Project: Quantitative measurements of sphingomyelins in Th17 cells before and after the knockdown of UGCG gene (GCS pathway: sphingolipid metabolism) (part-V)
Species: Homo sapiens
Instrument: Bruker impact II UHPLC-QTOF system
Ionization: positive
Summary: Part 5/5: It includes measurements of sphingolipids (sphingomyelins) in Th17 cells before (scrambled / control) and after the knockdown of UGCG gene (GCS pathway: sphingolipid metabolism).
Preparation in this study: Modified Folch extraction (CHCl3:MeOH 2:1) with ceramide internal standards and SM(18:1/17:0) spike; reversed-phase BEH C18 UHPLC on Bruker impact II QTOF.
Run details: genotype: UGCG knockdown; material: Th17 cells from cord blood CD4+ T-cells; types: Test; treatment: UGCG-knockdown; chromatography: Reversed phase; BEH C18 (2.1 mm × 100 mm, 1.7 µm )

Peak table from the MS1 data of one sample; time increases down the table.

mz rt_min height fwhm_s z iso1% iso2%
922.450 5.79 1.5e3 10 1 59 -
706.735 5.79 1.5e3 3 1 43 -
894.366 5.79 1.4e3 8 - - -
760.507 5.79 1.3e3 10 1 54 -
872.121 5.79 1.2e3 10 2 80 -
828.411 5.79 1.2e3 4 - - -
904.443 5.79 1.1e3 8 - - -
855.478 5.79 1.1e3 8 - - -
828.457 5.79 9.4e2 8 - - -
896.364 5.79 9.2e2 3 - - -
868.352 5.79 8.8e2 2 - - -
827.470 5.79 8.4e2 4 - - -
732.841 5.79 8.3e2 3 - - -
786.476 5.79 8.0e2 3 - - -
666.502 5.79 8.0e2 5 - - -
836.532 5.79 7.8e2 10 - - -
714.172 5.79 7.8e2 5 - - -
705.502 5.79 7.8e2 8 - - -
712.514 5.79 7.6e2 8 - - -
742.026 5.80 2.7e3 3 - - -
713.524 5.80 2.5e3 24 - - -
826.506 5.80 2.4e3 4 1 56 53
520.505 5.80 1.9e3 4 - - -
868.402 5.80 1.7e3 8 1 54 96
876.380 5.80 1.5e3 5 1 53 109
826.414 5.80 1.4e3 3 - - -
849.606 5.80 1.3e3 8 - - -
538.516 5.80 1.2e3 3 - - -
732.755 5.80 1.2e3 6 1 50 -
930.440 5.80 1.2e3 4 - - -
829.465 5.80 1.1e3 7 - - -
733.420 5.80 9.2e2 7 3 66 -
707.429 5.80 9.0e2 5 - - -
853.484 5.80 8.5e2 3 - - -
732.302 5.80 8.3e2 8 - - -
948.463 5.80 8.0e2 8 - - -
732.246 5.80 6.8e2 4 - - -
902.397 5.81 1.5e3 8 1 43 85
532.467 5.81 8.8e2 4 - - -
792.550 5.82 3.0e3 8 - - -
409.379 5.82 1.8e3 3 - - -
580.489 5.82 1.3e3 5 - - -
427.389 5.82 1.0e3 3 - - -
492.474 5.82 9.5e2 4 - - -
790.593 5.82 8.5e2 8 - - -
476.304 5.82 6.9e2 4 - - -
554.453 5.83 1.4e3 6 1 44 -
280.159 5.83 7.2e2 4 - - -
657.400 5.84 2.1e3 5 1 54 60
792.583 5.84 1.4e3 7 - - -
727.034 5.84 6.9e2 2 - - -
827.592 5.85 1.2e3 9 - - -
811.496 5.85 1.1e3 4 - - -
958.496 5.85 9.8e2 12 1 51 -
804.485 5.85 8.1e2 14 - - -
708.480 5.85 7.2e2 3 - - -
877.499 5.85 3.6e3 5 1 52 25
809.513 5.85 2.6e3 4 1 71 -
849.453 5.85 2.3e3 4 1 53 57
788.515 5.85 2.1e3 5 1 40 -
678.538 5.85 1.2e3 5 - - -
850.107 5.85 1.2e3 11 - - -
901.463 5.85 1.2e3 4 1 59 -
839.426 5.85 1.1e3 4 - - -
704.466 5.85 9.6e2 3 - - -
703.771 5.85 9.5e2 2 - - -
865.387 5.85 9.4e2 3 - - -
929.511 5.85 9.1e2 4 - - -
502.495 5.85 8.5e2 4 - - -
593.439 5.85 8.1e2 15 - - -
832.470 5.85 8.0e2 3 - - -
699.163 5.85 6.8e2 8 3 166 -
846.500 5.86 3.5e3 6 1 57 -
916.519 5.86 3.1e3 9 1 51 -
932.491 5.86 2.5e3 10 1 56 -
762.499 5.86 2.2e3 5 1 51 -
823.450 5.86 1.4e3 4 1 59 71
873.418 5.86 1.3e3 4 1 45 74
849.508 5.86 1.2e3 5 - - -
841.422 5.86 1.0e3 4 - - -
942.534 5.86 9.4e2 9 1 85 -
703.355 5.86 8.8e2 4 - - -
333.297 5.86 8.2e2 4 - - -
565.468 5.86 7.2e2 5 - - -
918.384 5.86 6.9e2 5 - - -
848.532 5.87 4.1e3 9 1 47 -
729.585 5.87 3.3e3 6 1 42 -
888.472 5.87 1.5e3 8 1 59 -
874.549 5.87 1.3e3 8 1 69 -
740.042 5.87 1.3e3 4 - - -
920.383 5.87 7.4e2 6 - - -
590.594 5.88 3.3e3 4 1 39 -
909.540 5.88 1.8e3 5 1 66 -
880.434 5.88 1.7e3 3 - - -
774.538 5.88 1.4e3 6 - - -
762.581 5.88 1.3e3 10 - - -
684.489 5.88 1.1e3 6 - - -
892.367 5.88 1.0e3 8 - - -
887.558 5.89 2.4e3 4 1 41 -
580.574 5.89 2.2e3 5 1 50 -
864.459 5.89 1.9e3 4 1 50 -
864.508 5.89 1.9e3 3 - - -
828.094 5.89 1.3e3 8 2 65 -
683.497 5.90 1.1e3 4 - - -
387.212 5.90 7.1e2 7 - - -
829.674 5.90 7.8e2 4 - - -
711.506 5.90 7.2e2 16 - - -
599.513 5.91 3.7e3 4 1 50 -
836.602 5.91 3.5e3 12 1 58 18
657.566 5.91 1.0e3 5 - - -
805.581 5.91 9.1e2 11 - - -
864.261 5.91 9.0e2 2 - - -
226.986 5.91 8.9e2 14 - - -
637.468 5.92 3.9e3 5 1 49 24
621.495 5.92 3.7e3 4 1 38 17
766.568 5.92 3.4e3 4 1 47 -
885.539 5.92 1.5e3 10 1 49 -
509.334 5.92 1.1e3 5 - - -
709.490 5.92 9.3e2 4 - - -
686.469 5.92 7.8e2 4 - - -
670.145 5.92 7.7e2 11 3 76 -
532.381 5.92 7.6e2 24 - - -
596.220 5.92 6.9e2 5 - - -
738.501 5.93 3.9e3 8 1 43 -
712.484 5.93 3.6e3 5 1 46 20
551.499 5.93 3.2e3 4 1 47 -
621.531 5.93 1.7e3 5 1 44 -
564.435 5.93 1.6e3 5 1 45 -
848.505 5.93 1.4e3 5 - - -
575.499 5.93 1.0e3 9 - - -
760.481 5.93 1.0e3 9 - - -
412.263 5.93 9.5e2 16 - - -
778.441 5.93 7.9e2 6 - - -
728.458 5.93 7.5e2 3 - - -
872.517 5.93 7.2e2 4 - - -
754.473 5.93 7.0e2 6 - - -
580.409 5.94 2.5e3 5 1 58 -
859.525 5.94 2.1e3 6 1 58 -
549.484 5.94 1.8e3 4 1 31 -
492.438 5.94 1.5e3 3 - - -
497.393 5.94 9.9e2 4 - - -
475.412 5.94 9.1e2 4 - - -
881.504 5.94 7.2e2 5 - - -
832.575 5.95 1.3e3 5 1 50 -
387.231 5.95 1.3e3 49 - - -
659.493 5.95 9.8e2 6 - - -
806.082 5.95 9.3e2 9 - - -
669.812 5.95 8.6e2 8 - - -
633.480 5.95 8.2e2 5 - - -
722.554 5.96 3.6e3 9 1 44 -
660.484 5.96 8.8e2 73 - - -
241.885 5.96 8.2e2 24 - - -
677.472 5.96 7.4e2 9 - - -
784.069 5.96 6.9e2 8 - - -
682.558 5.97 3.6e3 4 1 47 18
700.567 5.97 3.4e3 4 1 54 18
998.278 5.97 3.0e3 4 1 97 88
398.432 5.97 1.4e3 8 - - -
650.436 5.97 1.2e3 199 - - -
569.363 5.97 8.2e2 25 - - -
393.293 5.97 7.7e2 11 - - -
736.577 5.97 1.1e3 5 - - -
655.136 5.97 7.3e2 8 - - -
657.401 5.98 1.9e3 5 1 46 -
554.453 5.98 1.4e3 4 - - -
623.445 5.98 9.7e2 18 - - -
699.507 5.98 9.0e2 6 - - -
476.303 5.98 7.6e2 21 - - -
280.160 5.98 7.4e2 8 - - -
816.397 5.98 7.2e2 6 - - -
349.275 5.98 7.0e2 22 - - -
698.507 5.99 1.2e3 7 - - -
408.365 5.99 8.2e2 14 - - -
726.311 5.99 7.2e2 3 - - -
764.516 6.00 2.1e3 10 1 51 -
242.878 6.00 8.8e2 11 - - -
655.470 6.00 7.9e2 7 3 90 -
761.557 6.00 7.6e2 8 2 101 -
317.302 6.00 6.8e2 11 - - -
794.601 6.01 3.6e3 5 1 66 19
834.215 6.01 2.7e3 5 1 80 69
834.595 6.01 2.3e3 4 1 45 -
615.452 6.01 1.2e3 30 - - -
596.237 6.01 1.1e3 3 - - -
640.460 6.01 1.1e3 7 3 63 -
414.067 6.01 8.6e2 104 - - -
455.406 6.01 8.0e2 6 - - -
410.397 6.01 7.9e2 4 - - -
594.240 6.02 2.1e3 4 - - -
595.241 6.02 1.4e3 4 - - -
817.189 6.02 1.4e3 3 1 64 72
728.496 6.02 9.8e2 3 - - -
832.508 6.02 8.5e2 5 1 57 -
239.887 6.02 7.5e2 12 - - -
772.580 6.03 4.0e3 9 1 51 16
307.031 6.03 1.9e3 15 - - -
563.462 6.03 1.3e3 4 - - -
579.415 6.03 1.3e3 13 - - -
790.568 6.03 1.1e3 5 1 67 -
791.562 6.03 9.5e2 6 - - -
